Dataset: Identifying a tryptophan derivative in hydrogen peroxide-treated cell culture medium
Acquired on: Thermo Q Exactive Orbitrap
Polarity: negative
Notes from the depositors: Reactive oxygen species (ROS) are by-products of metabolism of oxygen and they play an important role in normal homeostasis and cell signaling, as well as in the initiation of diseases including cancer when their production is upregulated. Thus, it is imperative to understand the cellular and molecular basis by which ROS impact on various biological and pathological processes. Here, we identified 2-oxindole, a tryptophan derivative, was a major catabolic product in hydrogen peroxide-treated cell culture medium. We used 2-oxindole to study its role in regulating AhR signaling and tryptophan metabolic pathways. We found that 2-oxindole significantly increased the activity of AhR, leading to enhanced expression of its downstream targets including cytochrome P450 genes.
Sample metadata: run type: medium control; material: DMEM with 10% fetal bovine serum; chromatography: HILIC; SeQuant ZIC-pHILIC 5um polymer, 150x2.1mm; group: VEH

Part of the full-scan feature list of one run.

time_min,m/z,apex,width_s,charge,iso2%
1.02,132.056,3.8e6,50,1,3
1.02,145.051,3.3e6,54,1,-
1.02,91.029,2.5e6,27,-,-
1.02,133.051,2.1e6,170,1,12
1.02,163.062,2.1e6,38,1,-
1.02,92.024,2.0e6,26,1,6
1.02,82.040,2.0e6,51,-,-
1.02,121.051,1.7e6,26,1,-
1.02,136.051,1.7e6,26,1,-
1.02,148.051,1.6e6,22,-,-
1.02,120.056,1.6e6,26,-,-
1.02,110.035,1.4e6,170,-,-
1.02,171.067,1.3e6,26,1,-
1.02,186.078,1.3e6,56,-,-
1.02,157.051,1.3e6,26,-,-
1.02,150.066,1.2e6,115,1,-
1.02,130.040,1.2e6,26,-,-
1.02,122.035,1.2e6,26,-,-
1.02,159.067,1.2e6,38,1,-
1.02,123.055,1.1e6,56,1,5
1.02,118.040,1.1e6,38,1,-
1.02,124.051,1.0e6,36,1,-
1.02,147.067,1.0e6,38,-,-
1.02,105.045,9.9e5,56,-,-
1.02,134.035,9.8e5,26,1,2
1.02,138.066,8.8e5,56,1,-
1.02,81.045,8.6e5,47,1,-
1.02,177.077,8.5e5,23,-,-
1.02,175.062,8.4e5,22,1,-
1.02,68.013,8.1e5,22,-,-
1.02,149.046,7.7e5,38,-,-
1.02,111.055,7.7e5,31,1,-
1.02,162.066,7.1e5,34,-,-
1.02,95.024,6.6e5,26,-,-
1.02,173.082,6.3e5,27,-,-
1.02,108.019,6.1e5,43,-,-
1.02,82.029,5.9e5,20,-,-
1.02,146.071,5.5e5,49,1,-
1.02,134.071,5.2e5,38,-,-
1.02,190.073,5.1e5,170,1,-
1.02,97.040,4.8e5,32,-,-
1.02,121.040,4.5e5,20,-,-
1.02,161.082,4.2e5,27,-,-
1.02,187.062,4.1e5,22,-,-
1.02,161.046,4.0e5,22,-,-
1.02,165.077,4.0e5,56,-,-
1.02,96.056,3.9e5,48,-,-
1.02,184.062,3.8e5,26,1,-
1.02,108.056,3.8e5,48,1,-
1.02,216.089,3.7e5,34,1,-
1.02,225.089,3.6e5,38,-,-
1.02,200.094,3.6e5,26,1,-
1.02,158.046,3.6e5,26,-,-
1.02,135.067,3.5e5,26,-,-
1.02,174.078,3.1e5,26,-,-
1.02,204.088,2.9e5,43,-,-
1.02,191.093,2.9e5,45,-,-
1.02,185.083,2.9e5,26,-,-
1.02,84.019,2.8e5,124,-,-
1.02,117.020,2.8e5,22,-,-
1.02,148.062,2.7e5,26,-,-
1.02,173.046,2.6e5,22,-,-
1.02,188.057,2.5e5,23,-,-
1.02,212.094,2.4e5,49,1,25
1.02,214.073,2.4e5,20,-,-
1.02,104.024,2.4e5,22,-,-
1.02,135.030,2.4e5,22,-,-
1.02,228.089,2.4e5,22,-,-
1.02,151.062,2.3e5,46,-,-
1.02,203.093,2.3e5,34,-,-
1.02,158.071,2.2e5,22,-,-
1.02,199.073,2.1e5,22,-,-
1.37,82.029,3.1e5,20,-,-
1.54,106.020,2.7e5,7,-,-
1.90,131.035,2.4e6,58,1,10
1.90,172.062,7.8e5,22,-,-
1.90,189.077,7.3e5,22,-,-
1.90,90.009,7.0e5,15,1,-
1.90,144.056,5.9e5,33,-,-
1.90,108.039,5.2e5,182,-,-
1.90,107.024,5.2e5,45,1,-
1.90,202.073,5.1e5,22,-,-
1.90,116.024,4.6e5,15,-,-
1.90,162.078,4.1e5,43,-,-
1.90,82.029,3.9e5,22,-,-
1.90,106.021,3.7e5,12,-,-
1.90,210.078,3.3e5,22,1,-
1.90,183.067,2.9e5,20,-,-
1.90,119.060,2.8e5,60,-,-
1.90,201.078,2.7e5,32,-,-
1.90,146.035,2.6e5,22,-,-
1.90,93.008,2.4e5,11,-,-
1.90,211.073,2.4e5,22,-,-
1.90,187.073,2.2e5,20,-,-
1.90,243.100,2.1e5,53,-,-
2.05,82.029,3.6e5,13,-,-
2.05,106.059,3.4e5,23,1,-
2.25,82.029,4.1e5,9,-,-
2.32,172.957,2.5e5,138,-,-
2.43,82.029,2.8e5,9,-,-
2.57,106.059,2.8e5,14,-,-
2.63,339.200,8.5e6,15,1,4
2.63,485.283,4.7e5,16,1,-
2.63,165.040,3.8e5,16,-,-
2.63,239.059,3.2e5,20,-,-
2.63,697.294,2.5e5,15,1,-
2.67,325.184,1.4e7,16,1,4
2.70,311.169,1.6e7,15,1,4
2.70,297.153,6.8e6,15,1,4
2.70,265.148,1.6e6,13,1,4
2.70,339.233,2.2e5,19,1,-
2.73,283.264,5.4e6,19,1,2
2.73,281.249,2.7e6,17,1,-
2.77,255.233,1.2e7,16,1,2
2.77,279.233,1.5e6,16,1,-
2.77,305.176,9.3e5,13,1,-
2.77,326.307,5.0e5,18,1,-
2.77,447.135,2.4e5,16,1,-
2.80,253.217,5.3e5,16,1,-
2.80,106.020,3.5e5,27,-,-
2.80,295.228,2.9e5,14,-,-
2.80,374.245,2.4e5,14,1,-
2.82,227.201,2.3e6,14,1,2
2.82,248.080,1.3e6,14,2,-
2.82,298.275,8.0e5,15,1,-
2.82,257.176,7.0e5,14,1,-
2.82,198.078,5.6e5,63,-,-
2.82,213.089,5.1e5,63,-,-
2.82,277.145,2.3e5,16,1,-
2.82,174.067,2.1e5,24,-,-
2.85,293.176,9.1e6,13,1,1
2.85,299.202,1.2e6,13,1,-
2.85,199.170,9.5e5,11,1,-
2.85,236.105,5.7e5,13,1,-
2.85,309.171,4.4e5,11,1,-
2.85,221.154,3.9e5,13,1,-
2.85,241.072,3.3e5,17,2,-
2.88,303.233,6.3e5,20,1,-
2.88,380.137,5.1e5,16,1,-
2.88,82.029,4.0e5,33,-,-
2.88,219.175,2.9e5,31,-,-
2.96,171.138,5.4e5,12,1,-
3.00,157.122,1.3e6,11,1,-
3.00,106.060,3.5e5,16,-,-
3.05,106.021,2.4e5,6,-,-
3.10,143.107,5.1e5,16,1,-
3.10,165.040,4.9e5,11,-,-
3.10,305.118,3.4e5,18,-,-
3.16,182.009,5.7e5,12,1,-
3.21,242.176,5.8e5,8,1,-
3.21,82.029,3.7e5,24,-,-
3.21,106.059,3.4e5,14,-,-
3.28,129.091,3.5e5,8,-,-
3.30,106.020,3.1e5,18,-,-
3.32,164.977,1.1e6,8,-,-
3.32,93.034,5.8e5,14,1,-
3.32,194.988,3.3e5,8,-,-
3.35,199.076,5.3e6,12,1,1
3.37,129.055,7.0e6,9,1,-
3.37,115.075,1.0e6,8,1,-
3.37,207.012,8.0e5,7,1,-
3.37,193.099,6.0e5,7,-,-
3.37,237.134,2.9e5,8,-,-
3.50,112.962,1.2e6,6,1,-
3.50,113.005,7.6e5,5,-,-
3.52,146.024,6.1e5,13,1,-
3.54,112.984,1.2e8,15,1,-
3.56,68.995,9.3e6,15,1,-
3.56,174.985,1.1e6,14,1,-
3.58,113.006,1.3e6,12,1,-
3.58,213.963,2.2e5,13,-,-
3.67,113.006,5.7e5,6,-,-
3.73,121.028,1.2e6,9,1,-
3.75,150.001,2.2e6,11,1,4
3.80,121.029,9.1e5,13,-,-
3.80,149.000,2.3e5,15,-,-
3.86,91.021,6.4e6,21,-,-
3.88,92.021,3.0e5,20,-,-
3.88,74.990,2.5e5,17,-,-
3.88,93.000,2.2e5,18,-,-
3.90,165.978,3.1e6,13,1,8
4.01,92.024,1.9e6,43,1,-
4.01,111.055,5.9e5,41,1,-
4.01,107.024,4.8e5,36,-,-
4.01,82.029,4.2e5,15,-,-
4.01,106.020,3.8e5,15,-,-
4.01,116.024,3.3e5,27,-,-
4.01,117.020,2.8e5,26,-,-
4.04,115.039,3.8e5,37,-,-
4.06,106.059,3.6e5,10,-,-
4.16,101.060,4.5e5,50,1,-
4.20,106.020,3.4e5,28,-,-
4.25,96.056,3.6e5,41,-,-
4.27,82.040,1.7e6,39,-,-
4.27,81.045,7.3e5,113,-,-
4.27,68.013,5.7e5,40,-,-
4.27,82.029,4.3e5,14,-,-
4.27,106.060,3.8e5,14,-,-
4.27,84.019,2.7e5,41,-,-
4.31,114.935,2.1e6,16,1,44
4.31,123.901,6.4e5,20,-,-
4.31,212.834,2.9e5,13,-,-
4.31,125.899,2.2e5,20,-,-
4.31,132.867,2.1e5,20,-,-
4.33,105.935,3.8e5,17,-,-
4.33,106.059,2.2e5,6,-,-
4.33,203.868,2.2e5,12,-,-
4.36,194.868,2.5e5,14,-,-
4.38,214.832,2.5e5,14,-,-
4.38,196.866,2.2e5,14,-,-
4.42,121.028,3.5e5,32,1,-
4.59,106.020,2.7e5,20,-,-
4.61,121.040,6.5e5,23,1,-
4.73,165.077,4.1e5,35,-,-
4.86,122.035,7.1e5,4,-,-
4.86,82.029,3.4e5,13,-,-
4.88,106.060,3.1e5,16,-,-
4.99,106.020,2.7e5,14,-,-
5.04,106.059,2.5e5,21,-,-
5.17,87.044,5.4e5,31,-,-
5.28,106.060,2.1e5,19,-,-
5.31,106.020,2.1e5,11,-,-
5.35,133.991,6.2e5,17,-,-
5.59,166.017,3.6e6,21,1,4
5.93,134.046,1.7e6,22,1,-
6.01,87.008,5.4e5,21,-,-
6.16,218.103,2.0e6,26,1,-
6.23,73.028,1.5e6,22,1,-
6.23,110.975,2.6e5,14,-,-
6.25,124.006,3.9e5,18,-,-
6.29,82.029,2.9e5,85,-,-
6.31,122.035,8.6e5,37,-,-
6.31,90.009,4.6e5,37,-,-
6.31,106.020,2.8e5,11,-,-
6.31,117.020,2.2e5,37,-,-
6.52,166.053,1.0e6,430,-,-
6.66,82.953,4.2e5,13,-,-
6.75,114.029,3.4e5,19,-,-
6.84,164.071,8.9e6,17,1,-
6.84,338.037,3.6e5,18,1,6
6.84,309.068,2.5e5,16,-,-
6.84,360.072,2.4e5,22,-,-
6.84,160.060,2.4e5,19,-,-
6.84,173.095,2.2e5,14,-,-
6.86,174.098,3.1e6,16,-,-
6.88,199.037,4.7e5,21,-,-
6.93,89.008,2.2e5,6,-,-
6.97,89.038,3.8e5,11,-,-
7.03,89.008,3.6e5,10,-,-
7.09,172.957,1.9e6,28,-,-
7.09,154.946,3.2e5,28,-,-
7.09,232.924,2.4e5,22,-,-
7.09,288.986,2.2e5,17,-,-
7.11,89.023,3.0e7,22,1,1
7.11,187.041,8.0e5,17,-,-
7.11,92.033,7.7e5,20,-,-
7.37,130.086,1.2e7,17,1,-
7.37,137.103,2.5e6,17,-,-
7.40,148.051,6.2e5,53,-,-
7.40,307.018,2.3e5,9,-,-
7.40,190.073,2.2e5,61,-,-
7.42,172.062,2.7e5,38,-,-
7.44,133.051,7.6e6,19,-,-
7.44,128.034,1.2e6,19,1,-
7.46,132.048,2.3e5,17,-,-
7.46,134.048,2.2e5,17,-,-
7.53,91.029,9.8e5,63,-,-
7.66,209.949,1.1e6,13,1,12
7.68,267.074,4.0e5,18,1,-
7.70,146.965,3.6e6,19,-,-
7.72,313.931,2.1e5,47,-,-
7.82,130.086,9.2e6,17,1,-
7.82,137.103,2.2e6,15,-,-
7.82,235.953,7.2e5,36,-,-
7.82,131.090,6.0e5,15,1,-
7.99,131.035,4.9e5,8,-,-
8.02,146.045,3.7e6,17,1,48
8.04,154.057,2.0e6,16,-,-
8.09,203.082,1.0e6,17,1,-
8.11,131.035,2.7e5,20,-,-
8.20,132.067,2.3e5,16,-,-
8.26,126.904,9.8e5,12,-,-
8.26,171.066,2.6e5,22,1,-
8.51,131.035,2.9e5,7,-,-
8.60,173.957,2.7e5,113,-,-
8.63,172.957,3.0e6,114,1,-
8.83,157.051,2.3e5,11,1,-
8.83,171.067,2.3e5,11,-,-
8.85,131.035,4.2e5,13,-,-
8.85,186.078,2.3e5,15,-,-
8.87,163.062,4.7e5,11,1,-
8.87,159.067,2.2e5,11,-,-
8.89,116.071,7.0e6,15,1,-
8.89,122.084,1.5e6,14,-,-
8.89,117.074,3.4e5,15,1,-
8.91,100.985,5.0e5,431,-,-
9.15,119.072,2.0e6,13,-,-
9.15,120.069,1.0e6,15,-,-
9.15,114.055,6.3e5,15,-,-
9.15,117.065,5.3e5,15,1,5
9.17,157.051,2.1e5,16,-,-
9.36,202.048,6.0e5,21,1,-
9.36,131.035,3.1e5,8,-,-
9.36,393.150,2.5e5,15,1,-
9.39,180.066,8.3e6,18,1,1
9.39,190.093,3.2e6,17,-,-
9.39,354.032,7.6e5,15,1,6
9.39,196.074,6.6e5,13,1,-
9.39,383.123,3.4e5,15,1,-
9.41,364.060,2.7e5,15,1,6
9.43,131.035,2.6e5,15,-,-
9.47,291.066,3.5e5,20,1,-
9.54,76.969,2.9e5,243,-,-
9.56,154.946,4.9e5,116,-,-
9.65,135.029,1.5e6,14,1,-
9.65,96.976,2.2e5,221,-,-
9.70,131.035,2.3e5,7,-,-
9.72,245.043,2.8e6,11,1,1
9.74,94.979,6.5e6,277,-,-
9.80,338.004,7.8e5,12,-,-
9.82,164.038,4.5e6,12,1,4
9.82,129.018,3.7e5,25,1,-
9.82,211.001,3.1e5,12,1,-
9.86,131.035,3.6e5,8,-,-
9.88,121.051,2.9e5,26,-,-
9.88,136.051,2.5e5,9,-,-
9.93,95.979,3.4e5,241,-,-
9.95,90.970,3.8e5,148,-,-
9.97,123.901,2.7e5,74,-,-
10.04,174.828,6.8e5,7,-,-
10.07,170.832,3.9e6,13,1,80
10.07,168.835,2.5e6,13,-,-
10.07,176.825,2.7e5,13,-,-
10.07,167.836,2.5e5,11,-,-
10.07,169.833,2.2e5,11,-,-
10.09,115.003,3.5e5,11,1,-
10.11,145.051,5.0e5,27,-,-
10.11,163.062,4.3e5,24,1,-
10.11,131.035,4.1e5,13,-,-
10.11,122.035,3.0e5,17,-,-
10.11,157.051,2.2e5,17,-,-
10.16,208.934,7.3e6,14,-,-
10.16,210.931,3.0e6,14,-,-
10.16,209.934,7.1e5,14,1,36
10.16,130.956,4.0e5,15,-,-
10.18,286.912,1.6e6,14,-,-
10.18,217.048,1.5e6,11,1,32
10.18,288.909,7.1e5,14,-,-
10.18,232.924,5.7e5,18,-,-
10.18,329.923,2.6e5,20,-,-
10.18,336.899,2.6e5,17,1,13
10.18,181.071,2.4e5,12,1,-
10.20,330.919,1.2e6,18,1,41
10.20,308.099,9.4e5,11,1,5
10.20,312.909,8.1e5,20,1,38
10.20,130.888,6.6e5,20,1,31
10.20,128.891,6.0e5,20,1,-
10.20,285.046,2.7e5,8,-,-
10.20,131.035,2.2e5,6,-,-
10.23,92.927,2.0e6,28,-,-
10.23,94.924,1.4e6,28,-,-
10.25,664.120,2.1e5,14,-,-
10.30,146.866,2.2e5,20,-,-
10.32,258.921,3.2e5,20,-,-
10.32,198.954,3.2e5,19,-,-
10.32,252.941,2.3e5,19,-,-
10.32,144.869,2.2e5,22,-,-
10.42,131.035,2.4e5,6,-,-
10.47,195.975,6.2e5,11,-,-
10.47,142.972,5.7e5,14,-,-
10.47,140.975,5.6e5,14,-,-
10.47,87.972,4.2e5,14,-,-
10.47,89.969,3.2e5,14,-,-
10.47,197.973,2.9e5,11,-,-
10.50,195.050,8.7e6,17,1,1
10.50,70.945,1.8e6,14,-,-
10.50,72.942,1.5e6,17,-,-
10.50,193.978,4.5e5,11,-,-
10.50,74.939,2.7e5,14,-,-
10.50,96.951,2.3e5,21,-,-
10.50,246.057,2.2e5,30,-,-
10.53,346.056,2.5e6,12,1,1
10.53,112.984,1.7e6,20,1,-
10.53,117.018,4.1e5,18,-,-
10.56,96.969,2.4e7,31,1,39
10.56,156.042,4.2e5,8,-,-
10.58,242.080,5.9e6,12,1,1
10.58,96.986,2.9e5,20,-,-
10.61,215.032,1.5e7,10,1,35
10.61,292.072,1.4e7,12,1,32
10.61,170.832,1.5e6,12,1,54
10.61,168.835,9.2e5,12,-,-
10.61,549.176,3.6e5,10,1,35
10.61,174.828,3.4e5,12,-,-
10.61,96.986,2.6e5,10,-,-
10.64,75.008,9.8e5,47,1,-
10.64,132.867,5.5e5,46,-,-
10.64,134.864,2.9e5,46,-,-
10.64,154.027,2.2e5,12,-,-
10.64,129.055,2.1e5,56,1,-
